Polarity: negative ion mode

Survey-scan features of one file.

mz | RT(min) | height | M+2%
436.038 | 1.55 | 5.3e2 | -
1021.135 | 1.56 | 3.8e2 | -
755.011 | 1.56 | 2.7e3 | 27
1024.143 | 1.56 | 8.6e2 | -
1380.170 | 1.56 | 1.8e2 | -
1027.134 | 1.57 | 9.0e1 | -
1114.051 | 1.58 | 2.4e2 | 50
834.972 | 1.58 | 2.4e2 | -
116.015 | 1.59 | 9.0e2 | -
637.101 | 1.59 | 6.7e2 | -
359.222 | 1.59 | 5.1e2 | -
241.000 | 1.59 | 5.0e2 | -
274.988 | 1.59 | 4.7e2 | -
1076.096 | 1.59 | 4.3e2 | 41
320.959 | 1.59 | 1.8e2 | -
359.772 | 1.59 | 1.8e2 | -
278.071 | 1.59 | 1.3e2 | -
1194.010 | 1.59 | 9.2e1 | -
437.977 | 1.60 | 5.9e3 | -
717.054 | 1.60 | 4.5e3 | 22
359.006 | 1.60 | 3.3e3 | -
360.005 | 1.60 | 3.2e3 | -
358.603 | 1.60 | 2.5e3 | -
797.012 | 1.60 | 2.2e3 | 29
358.304 | 1.60 | 1.2e3 | -
259.008 | 1.60 | 8.9e2 | -
517.938 | 1.60 | 8.6e2 | 20
439.980 | 1.60 | 8.5e2 | 9
876.971 | 1.60 | 5.0e2 | 33
161.984 | 1.60 | 4.7e2 | -
358.861 | 1.60 | 4.3e2 | -
1156.054 | 1.60 | 2.7e2 | 56
359.587 | 1.60 | 2.3e2 | -
195.032 | 1.60 | 2.1e2 | -
1236.010 | 1.60 | 1.5e2 | 62
1515.073 | 1.60 | 1.2e2 | 76
179.996 | 1.60 | 1.2e2 | -
360.557 | 1.60 | 1.1e2 | -
836.974 | 1.60 | 9.5e1 | -
358.464 | 1.61 | 2.3e3 | -
